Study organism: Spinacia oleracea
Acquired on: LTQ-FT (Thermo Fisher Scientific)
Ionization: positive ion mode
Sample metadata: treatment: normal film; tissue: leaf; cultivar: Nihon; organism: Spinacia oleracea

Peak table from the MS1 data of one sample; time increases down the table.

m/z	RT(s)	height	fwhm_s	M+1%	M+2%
677.376	2481	3.1e4	8	30	-
497.312	2483	1.0e5	14	28	-
235.181	2487	1.5e5	54	-	-
423.275	2487	3.4e4	12	23	46
541.282	2496	3.0e4	17	-	-
583.415	2504	7.3e5	11	41	8
454.293	2509	4.9e4	12	26	-
756.556	2509	3.9e4	378	-	-
681.407	2516	3.9e4	16	29	6
235.181	2520	1.3e5	16	-	-
520.341	2532	2.6e5	14	25	3
782.572	2552	5.8e4	368	48	-
483.273	2559	6.4e4	37	24	-
454.293	2568	1.1e6	12	18	1
907.581	2568	8.0e4	10	42	11
936.560	2568	4.8e4	15	51	16
227.146	2571	3.4e4	7	-	-
480.309	2590	3.7e4	11	24	-
520.340	2591	4.4e5	15	26	3
235.181	2614	1.4e5	15	-	-
235.181	2640	1.4e5	13	-	-
480.309	2644	1.2e5	18	26	-
235.181	2663	1.2e5	8	18	1
714.553	2669	2.9e5	79	42	10
775.537	2748	2.6e5	65	-	-
937.591	2748	1.6e5	61	-	-
615.491	2752	5.2e4	55	13	-
601.427	2755	2.3e5	37	42	-
1102.703	2755	7.3e4	1609	-	-
938.594	2759	9.1e4	59	30	10
1118.728	2759	8.2e4	313	71	-
734.572	2759	3.2e4	134	45	-
788.619	2760	2.7e5	166	45	12
954.619	2760	1.4e5	76	57	18
1101.700	2760	1.2e5	1453	-	-
613.484	2762	6.8e5	55	39	-
776.541	2762	1.2e5	65	29	-
1132.744	2766	5.0e4	378	-	-
583.416	2769	3.1e4	12	51	-
1133.747	2774	3.7e4	374	-	-
235.181	2821	1.1e5	15	-	-
932.634	2832	3.2e4	48	54	19
738.509	2834	5.9e4	70	46	-
601.427	2897	6.7e4	27	47	-
585.452	2899	5.0e5	37	35	6
1494.010	2899	6.2e4	29	103	48
764.533	2901	2.1e5	49	45	11
1355.784	2901	6.5e4	42	83	43
778.549	2901	3.6e4	31	55	19
747.506	2903	2.7e5	38	42	11
810.602	2905	2.5e5	199	48	-
496.341	2938	5.2e4	57	-	-
540.614	2948	5.0e4	114	72	-
235.181	3018	1.2e5	10	-	-
1139.656	3029	1.0e5	339	64	26
609.282	3031	3.8e5	18	-	-
308.001	3031	3.8e4	115	14	107
376.039	3033	3.1e5	53	12	93
235.181	3033	2.1e5	41	14	-
760.587	3033	1.8e5	183	45	10
380.033	3033	8.8e4	77	14	11
619.438	3033	4.0e4	11	45	-
619.437	3067	6.2e4	11	43	8
235.181	3070	1.2e5	9	16	-
607.292	3079	7.8e5	23	37	6
585.453	3087	3.3e4	34	48	-
309.998	3106	3.2e4	35	-	-
885.556	3117	5.6e4	151	-	-
309.998	3127	3.1e4	17	-	-
886.559	3133	3.5e4	151	-	-
1123.681	3170	4.2e5	245	65	22
897.631	3172	3.2e4	43	-	-
792.565	3178	3.1e4	17	49	13
599.411	3200	4.7e5	16	41	8
617.421	3200	1.3e5	16	40	8
601.427	3217	5.7e4	15	39	11
583.416	3222	3.4e4	20	47	9
615.406	3222	3.2e4	19	44	-
235.181	3241	1.1e5	8	-	-
235.181	3247	1.3e5	49	-	-
1383.815	3260	3.4e4	26	79	40
792.565	3262	8.2e4	24	54	15
613.484	3264	1.1e5	22	40	9
775.538	3264	3.7e4	20	50	14
585.453	3283	5.8e4	29	40	8
1132.743	3287	5.3e4	45	66	-
926.587	3294	6.3e4	29	49	-
235.181	3303	1.7e5	13	18	-
818.416	3303	6.0e4	10	60	-
540.614	3305	4.6e5	7	75	-
1101.702	3305	2.1e5	9	70	27
311.995	3305	8.4e4	10	17	-
350.118	3305	7.6e4	9	17	-
810.387	3305	7.4e4	10	79	-
405.207	3305	6.6e4	16	-	-
609.266	3305	5.3e4	14	37	-
405.458	3305	4.7e4	16	-	-
1360.765	3305	4.7e4	10	137	-
304.640	3305	3.6e4	12	-	-
614.275	3305	3.2e4	5	-	-
552.848	3305	3.0e4	5	-	-
810.416	3307	1.5e6	16	86	-
609.282	3307	1.3e6	14	33	5
308.001	3307	2.7e5	9	12	93
